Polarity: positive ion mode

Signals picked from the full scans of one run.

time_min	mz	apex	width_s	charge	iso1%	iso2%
8.14	816.583	1.1e4	4	1	32	-
8.14	889.524	9.8e3	18	-	-	-
8.14	796.580	8.9e3	4	-	-	-
8.14	666.481	8.9e3	5	1	36	-
8.14	301.075	7.2e3	11	1	19	-
8.14	818.595	5.3e3	4	-	-	-
8.14	586.418	4.9e3	3	-	-	-
8.14	713.445	4.9e3	11	-	-	-
8.14	483.245	4.1e3	3	-	-	-
8.15	830.855	3.5e4	3	1	4	-
8.15	798.539	3.1e4	18	1	28	-
8.15	792.559	2.7e4	3	1	48	-
8.15	872.538	2.6e4	5	1	41	14
8.15	820.523	2.2e4	6	1	38	27
8.15	812.555	1.9e4	4	1	31	-
8.15	265.253	1.8e4	4	1	18	-
8.15	745.476	1.7e4	4	1	49	17
8.15	846.534	1.6e4	7	1	34	51
8.15	854.564	1.6e4	4	1	36	-
8.15	783.212	1.5e4	2	1	13	-
8.15	380.208	1.5e4	5	1	22	37
8.15	725.830	1.4e4	2	-	-	-
8.15	794.585	1.3e4	4	-	-	-
8.15	742.547	1.2e4	4	-	-	-
8.15	814.573	1.1e4	3	1	23	-
8.15	805.064	8.0e3	2	-	-	-
8.15	780.831	7.5e3	2	-	-	-
8.15	836.610	7.2e3	11	-	-	-
8.15	824.553	6.5e3	9	-	-	-
8.15	802.536	6.0e3	3	-	-	-
8.15	700.489	6.0e3	3	-	-	-
8.15	749.525	5.6e3	27	-	-	-
8.15	586.425	5.1e3	4	-	-	-
8.15	599.500	4.3e3	7	1	37	-
8.15	721.471	3.9e3	3	-	-	-
8.15	581.366	3.0e4	10	1	28	5
8.15	764.541	6.5e3	3	1	22	-
8.15	714.505	5.8e3	4	-	-	-
8.15	840.583	4.6e3	4	-	-	-
8.17	494.317	8.5e3	28	-	-	-
8.17	890.527	4.3e3	18	1	36	-
8.18	681.573	4.6e3	3	-	-	-
8.19	788.615	1.3e4	15	-	-	-
8.20	651.562	5.4e3	4	1	45	-
8.20	590.454	3.7e3	4	1	33	-
8.22	383.202	6.6e3	19	-	-	-
8.22	310.310	2.0e4	12	1	20	-
8.22	351.287	4.6e3	3	1	20	-
8.22	236.070	4.4e3	9	-	-	-
8.23	284.295	2.7e4	4	1	16	-
8.23	357.137	6.3e3	80	-	-	-
8.23	473.299	1.8e4	3	1	23	-
8.23	451.317	1.7e4	3	1	24	-
8.23	719.627	1.1e4	3	1	47	14
8.25	718.539	1.4e4	17	-	-	-
8.27	744.555	1.8e4	26	1	36	-
8.27	494.563	7.4e3	3	-	-	-
8.27	354.285	6.4e3	93	1	24	-
8.28	229.139	6.3e3	5	-	-	-
8.28	692.521	5.4e3	11	1	36	-
8.29	336.325	1.2e4	3	1	23	-
8.30	406.264	4.3e3	13	-	-	-
8.31	568.428	7.9e3	3	1	41	-
8.32	428.335	4.4e3	22	-	-	-
8.34	229.142	7.6e3	14	-	-	-
8.35	229.139	6.6e3	3	-	-	-
8.35	247.167	3.8e3	11	-	-	-
8.36	166.105	4.2e3	37	-	-	-
8.36	669.419	4.1e3	2	-	-	-
8.37	341.303	9.9e3	3	1	19	-
8.37	312.089	3.6e3	4	-	-	-
8.38	166.107	4.3e3	5	-	-	-
8.40	236.070	4.4e3	9	-	-	-
8.43	299.139	6.7e3	3	1	19	-
8.43	585.266	3.6e3	3	1	32	-
8.43	166.103	4.3e3	3	-	-	-
8.44	792.585	8.0e3	18	1	38	-
8.45	776.585	5.1e3	3	-	-	-
8.45	814.569	3.7e3	13	-	-	-
8.47	709.509	8.0e3	10	1	25	-
8.47	737.515	4.5e3	4	1	49	-
8.47	522.596	1.0e4	4	1	37	6
8.47	685.433	9.6e3	10	1	44	-
8.47	247.167	3.8e3	18	-	-	-
8.48	567.377	4.9e3	4	-	-	-
8.48	663.452	2.8e4	6	-	-	-
8.48	688.533	2.0e4	4	1	36	9
8.48	708.506	2.0e4	10	-	-	-
8.48	693.491	7.7e3	4	1	35	9
8.50	644.508	2.4e4	4	-	-	-
8.50	649.463	1.4e4	4	1	34	7
8.51	279.093	3.6e4	21	1	20	-
8.51	209.203	1.8e4	2	-	-	-
8.51	284.298	1.3e4	2	1	20	-
8.51	478.338	7.1e3	3	-	-	-
8.51	217.104	5.6e3	14	-	-	-
8.51	149.081	4.5e3	51	-	-	-
8.51	236.073	4.5e3	11	-	-	-
8.52	605.439	2.3e4	4	1	31	-
8.52	600.483	2.1e4	4	1	31	-
8.52	584.486	4.6e3	4	1	40	-
8.52	561.412	2.7e4	4	1	32	5
8.52	556.458	1.7e4	4	1	30	5
8.52	427.305	5.4e3	49	-	-	-
8.52	621.445	4.7e3	3	-	-	-
8.53	517.386	1.9e4	4	1	26	5
8.53	473.360	6.0e3	4	1	25	-
8.53	512.429	5.8e3	4	1	35	-
8.53	166.103	4.8e3	31	-	-	-
8.53	540.462	4.5e3	4	1	32	-
8.53	261.130	5.4e3	64	-	-	-
8.54	229.139	7.2e3	18	-	-	-
8.54	766.572	2.2e4	11	1	40	-
8.54	788.556	8.9e3	9	1	40	-
8.56	136.021	4.3e3	169	-	-	-
8.58	759.571	3.6e4	41	-	-	-
8.59	413.472	6.6e3	2	-	-	-
8.59	429.238	3.9e3	3	1	27	-
8.60	149.023	9.8e3	3	-	-	-
8.61	689.554	3.7e3	9	-	-	-
8.63	236.070	3.9e3	5	-	-	-
8.64	229.142	5.5e3	3	-	-	-
8.65	248.055	4.0e3	155	-	-	-
8.66	234.040	1.7e4	166	-	-	-
8.66	220.023	5.1e3	99	-	-	-
8.67	459.302	6.6e3	3	1	28	8
8.68	735.568	3.8e3	14	-	-	-
8.71	229.142	5.5e3	10	-	-	-
8.71	236.070	3.7e3	17	-	-	-
8.72	550.630	6.2e3	4	1	41	10
8.75	321.314	9.3e3	3	1	22	-
8.76	217.104	4.2e3	3	-	-	-
8.77	149.081	3.9e3	20	-	-	-
8.84	312.326	8.0e3	4	1	25	-
8.84	217.107	4.5e3	6	-	-	-
8.86	217.104	4.7e3	3	-	-	-
8.88	706.536	6.1e3	23	-	-	-
8.88	229.142	4.6e3	6	-	-	-
8.91	560.501	8.9e3	6	-	-	-
8.92	520.509	2.4e4	7	1	32	6
8.93	217.104	4.2e3	4	-	-	-
9.00	304.304	3.3e4	2	-	-	-
9.00	332.334	1.2e4	2	-	-	-
9.00	310.314	8.7e3	3	-	-	-
9.00	280.097	5.4e3	1	-	-	-
9.00	382.314	3.9e3	1	-	-	-
9.09	217.104	4.2e3	2	-	-	-
9.15	229.139	5.1e3	3	-	-	-
9.17	147.931	1.3e4	66	-	-	-
9.18	149.931	1.3e4	66	-	-	-
9.20	733.555	3.6e3	13	-	-	-
9.22	405.259	5.3e3	11	-	-	-
9.23	229.142	4.7e3	10	-	-	-
9.28	217.107	5.0e3	8	-	-	-
9.29	229.139	5.2e3	3	-	-	-
9.32	220.026	4.8e3	4	-	-	-
9.33	761.586	6.5e3	21	-	-	-
9.36	217.107	5.7e3	3	-	-	-
9.41	229.139	5.7e3	3	-	-	-
9.50	209.204	1.9e4	2	-	-	-
9.50	316.933	7.2e3	2	-	-	-
9.50	312.329	6.8e3	2	-	-	-
9.50	375.210	5.7e3	2	-	-	-
9.50	310.314	5.5e3	2	-	-	-
9.51	217.104	7.1e3	7	-	-	-
9.51	166.104	5.1e3	32	-	-	-
9.55	220.023	4.7e3	20	-	-	-
9.56	532.404	1.3e4	3	1	30	-
9.60	166.102	4.5e3	4	-	-	-
9.62	217.107	6.9e3	4	-	-	-
9.65	217.104	7.0e3	5	-	-	-
9.70	220.026	4.6e3	4	-	-	-
9.73	217.104	7.1e3	2	-	-	-
9.73	780.553	4.7e3	3	-	-	-
9.79	832.579	4.4e3	29	-	-	-
9.85	217.107	6.9e3	7	-	-	-
9.89	416.364	6.0e3	5	1	28	-
9.89	166.106	5.0e3	22	-	-	-
9.96	217.107	6.7e3	3	-	-	-
10.00	216.920	2.3e4	2	-	-	-
10.00	209.204	2.0e4	2	-	-	-
10.00	312.330	8.7e3	3	-	-	-
10.00	280.099	8.6e3	2	-	-	-
10.00	338.346	8.0e3	1	-	-	-
10.00	310.314	6.8e3	3	-	-	-
10.00	141.001	6.6e3	2	-	-	-
10.01	217.104	7.4e3	5	-	-	-
10.01	109.076	4.7e3	145	-	-	-
10.01	808.581	1.6e4	24	1	41	-
10.01	787.603	7.4e3	23	-	-	-
10.01	166.105	4.9e3	4	-	-	-
10.04	786.598	1.6e4	24	-	-	-
10.04	810.596	6.9e3	43	-	-	-
10.08	123.091	1.0e4	142	-	-	-
10.13	236.070	4.3e3	2	-	-	-
10.16	558.486	7.4e3	3	1	40	-
10.16	518.493	7.2e3	4	1	32	8
10.17	217.107	7.2e3	4	-	-	-
10.21	220.023	5.1e3	31	1	16	13
10.22	217.104	7.7e3	11	-	-	-
10.25	217.107	6.8e3	2	-	-	-
10.37	217.104	7.7e3	8	-	-	-
10.48	194.154	7.9e3	16	1	14	-
10.48	279.092	7.6e3	35	-	-	-
10.48	220.023	4.9e3	15	1	17	-
10.50	284.298	1.6e4	3	-	-	-
10.50	370.355	6.2e3	2	-	-	-
10.50	167.995	5.3e3	2	-	-	-
10.51	138.103	7.6e3	80	-	-	-
10.51	150.102	5.9e3	11	-	-	-
10.51	274.273	3.6e3	4	-	-	-
10.51	111.091	1.1e4	13	1	8	-
10.51	149.081	4.3e3	94	-	-	-
10.53	125.084	2.1e4	142	-	-	-
10.53	97.076	6.5e3	5	-	-	-
10.56	185.115	7.5e3	41	1	11	-
10.57	279.092	8.4e3	3	-	-	-
10.57	218.151	5.1e3	5	-	-	-
10.58	217.104	1.3e4	5	-	-	-
10.58	229.142	9.7e3	3	-	-	-
10.58	254.138	5.5e3	2	-	-	-
10.58	413.266	3.3e4	3	1	19	3
10.58	106.059	2.8e4	1	-	-	-
10.58	118.123	2.5e4	6	-	-	-
10.58	669.418	2.3e4	2	1	33	-
10.58	361.234	1.5e4	3	-	-	-
10.58	121.966	1.3e4	2	-	-	-
10.58	359.240	1.3e4	3	1	18	-
10.58	149.931	1.0e4	2	-	-	-
10.58	713.442	9.5e3	2	1	34	-
10.58	301.076	6.0e3	3	1	18	-
10.58	123.963	5.7e3	2	-	-	-
10.58	326.876	5.1e3	3	-	-	-
10.59	226.952	3.3e4	2	-	-	-
10.59	165.113	2.3e4	1	-	-	-
10.59	158.964	1.7e4	3	-	-	-
10.59	148.087	9.4e3	3	-	-	-
10.59	532.386	7.1e3	4	1	31	-
10.59	189.114	6.3e3	4	-	-	-
10.59	177.113	4.2e3	7	-	-	-
10.59	207.124	3.7e3	2	-	-	-
10.59	808.872	3.4e4	1	-	-	-
10.59	802.535	3.1e4	1	-	-	-
10.59	666.483	3.0e4	1	-	-	-
10.59	261.130	2.7e4	3	-	-	-
10.59	305.158	2.6e4	2	-	-	-
10.59	854.564	1.5e4	2	-	-	-
10.60	828.552	2.9e4	1	1	23	-
10.60	912.521	2.7e4	1	-	-	-
10.60	816.584	1.7e4	1	-	-	-
10.60	818.593	1.4e4	2	-	-	-
10.60	896.541	1.4e4	2	-	-	-
10.60	721.472	1.2e4	1	-	-	-
10.60	858.592	9.9e3	2	-	-	-
10.60	860.615	9.0e3	2	-	-	-
10.60	856.572	5.8e3	2	-	-	-
10.60	868.540	4.9e3	2	-	-	-
10.60	859.612	4.6e3	1	-	-	-
10.60	922.551	4.1e3	1	-	-	-
10.60	728.523	3.1e4	2	1	39	44
10.60	362.237	2.7e4	3	1	23	-
10.60	474.833	2.6e4	1	-	-	-
10.60	232.927	2.6e4	2	-	-	-
10.60	764.546	2.4e4	2	1	73	-
10.60	791.555	2.4e4	2	2	84	-
10.60	830.562	2.0e4	2	-	-	-
10.60	494.809	1.9e4	2	-	-	-
10.60	842.520	1.6e4	2	1	58	-
10.60	257.939	1.1e4	2	-	-	-
10.60	743.049	7.8e3	1	-	-	-
10.60	784.062	7.7e3	1	-	-	-
10.60	760.044	6.7e3	1	-	-	-
10.60	199.950	6.6e3	2	-	-	-
10.60	777.063	6.1e3	1	-	-	-
10.60	385.282	5.9e3	2	-	-	-
10.60	894.545	5.4e3	2	-	-	-
10.60	599.502	5.3e3	3	-	-	-
10.60	739.464	4.6e3	2	-	-	-
10.60	862.507	4.4e3	1	-	-	-
10.60	532.378	4.2e3	2	-	-	-
10.61	742.558	3.2e4	1	-	-	-
10.61	319.195	3.1e4	2	-	-	-
10.61	424.776	2.9e4	2	2	47	-
10.61	426.320	2.8e4	2	2	50	-
10.61	392.777	2.8e4	2	-	-	-
10.61	577.519	2.7e4	3	1	41	-
10.61	793.067	2.4e4	1	1	38	-
10.61	776.553	2.3e4	2	1	53	-
10.61	386.759	2.3e4	2	2	46	-
10.61	381.740	2.0e4	2	2	44	-
10.61	764.057	1.9e4	1	-	-	-
10.61	339.220	1.9e4	2	-	-	-
10.61	395.758	1.8e4	2	2	36	-
10.61	404.785	1.8e4	2	-	-	-
10.61	700.528	1.7e4	2	1	57	-
10.61	380.265	1.7e4	2	2	49	-
10.61	463.742	1.7e4	2	-	-	-
10.61	405.784	1.5e4	2	-	-	-
10.61	364.262	1.5e4	2	-	-	-
10.61	477.756	1.4e4	2	-	-	-
10.61	766.046	1.4e4	2	-	-	-
10.61	689.555	1.4e4	2	1	52	-
10.61	390.764	1.4e4	2	2	58	-
10.61	750.042	1.4e4	1	-	-	-
10.61	336.221	1.4e4	2	-	-	-
10.61	425.784	1.4e4	2	-	-	-
10.61	797.623	1.4e4	2	-	-	-
10.61	410.761	1.3e4	2	-	-	-
10.61	383.788	1.3e4	2	2	69	-
10.61	702.541	1.3e4	2	-	-	-
10.61	403.761	1.2e4	2	2	32	-
10.61	806.082	1.1e4	1	1	55	-
10.61	361.271	1.1e4	2	-	-	-
10.61	736.586	1.1e4	2	-	-	-
10.61	721.575	1.1e4	2	-	-	-
10.61	753.537	1.1e4	2	-	-	-
10.61	605.551	9.7e3	3	-	-	-
10.61	490.812	9.7e3	3	-	-	-
10.61	143.982	9.4e3	2	-	-	-
10.61	473.739	9.3e3	2	-	-	-
10.61	331.843	9.1e3	10	-	-	-
10.61	346.259	9.1e3	2	-	-	-
10.61	456.756	8.8e3	2	2	68	-
10.61	373.266	8.6e3	3	-	-	-
10.61	216.950	8.0e3	2	-	-	-
10.61	548.408	7.8e3	2	-	-	-
10.61	731.598	7.3e3	2	-	-	-
10.61	820.611	7.3e3	3	-	-	-
10.61	692.554	6.6e3	2	-	-	-
10.61	762.027	6.6e3	1	-	-	-
10.61	738.526	6.5e3	2	-	-	-
10.61	594.486	6.4e3	2	-	-	-
10.61	758.042	6.4e3	2	-	-	-
10.61	497.195	6.3e3	1	-	-	-
10.61	775.039	6.0e3	2	-	-	-
10.61	788.042	5.9e3	2	-	-	-
10.61	803.516	5.9e3	1	-	-	-
10.61	398.340	5.5e3	2	-	-	-
10.61	738.040	5.4e3	1	-	-	-
10.61	520.342	5.3e3	1	-	-	-
10.61	503.328	5.3e3	2	-	-	-
10.61	437.785	4.8e3	1	-	-	-
10.61	145.980	3.9e3	1	-	-	-
10.61	343.286	2.6e4	2	2	43	-
10.61	627.534	2.4e4	3	1	47	22
10.61	795.599	1.4e4	3	-	-	-
10.61	394.750	1.3e4	2	-	-	-
10.61	378.755	1.3e4	2	-	-	-
10.61	242.913	1.0e4	5	-	-	-
10.61	378.211	9.6e3	2	-	-	-
10.61	716.538	9.6e3	3	-	-	-
10.61	860.505	7.6e3	2	-	-	-
10.61	401.763	7.2e3	2	-	-	-
10.61	485.745	6.8e3	2	2	62	-
10.61	625.520	6.7e3	3	-	-	-
10.61	265.900	5.4e3	4	-	-	-
10.61	450.733	5.3e3	3	-	-	-
10.61	611.546	5.2e3	2	-	-	-
10.61	294.833	4.8e3	1	-	-	-
10.61	492.344	4.6e3	2	-	-	-
10.62	287.888	2.5e4	4	-	-	-
10.62	247.891	2.1e4	3	-	-	-
10.62	347.817	1.4e4	12	-	-	-
10.62	472.734	1.4e4	2	2	67	-
10.62	421.227	1.3e4	2	2	54	-
10.62	248.900	1.3e4	10	-	-	-
10.62	379.753	1.2e4	2	-	-	-
10.62	406.753	1.2e4	2	2	70	-
10.62	689.564	1.0e4	3	-	-	-
10.62	601.515	9.0e3	4	1	46	-
10.62	370.247	8.9e3	4	2	71	-
10.62	246.864	7.3e3	3	-	-	-
10.62	471.729	7.3e3	2	-	-	-
10.62	422.232	7.2e3	2	-	-	-
10.62	407.757	3.2e4	3	2	53	-
10.62	98.962	3.0e4	5	-	-	-
10.62	247.894	2.1e4	5	-	-	-
10.62	100.957	1.2e4	4	-	-	-
10.62	335.163	1.0e4	2	-	-	-
10.62	167.985	7.9e3	3	-	-	-
10.62	299.890	7.7e3	4	-	-	-
10.62	434.303	6.0e3	3	2	56	-
10.62	480.722	4.9e3	2	-	-	-
10.62	466.213	4.1e3	2	2	91	-
10.62	263.888	3.7e3	2	-	-	-
10.63	165.986	2.8e4	4	-	-	-
10.63	163.990	2.5e4	2	-	-	-
10.63	953.428	1.9e4	2	-	-	-
10.63	124.956	1.4e4	5	-	-	-
10.63	979.446	6.5e3	1	-	-	-
10.63	173.931	4.6e3	2	-	-	-
10.63	135.992	4.4e3	4	-	-	-
10.63	327.200	4.4e3	3	-	-	-
10.63	241.884	2.8e4	3	-	-	-
10.63	174.954	2.3e4	3	-	-	-
10.63	943.401	2.2e4	1	1	37	79
10.63	369.351	1.1e4	4	-	-	-
10.63	259.892	7.4e3	5	-	-	-
10.63	108.961	5.5e3	6	-	-	-
10.63	155.975	5.2e3	4	-	-	-
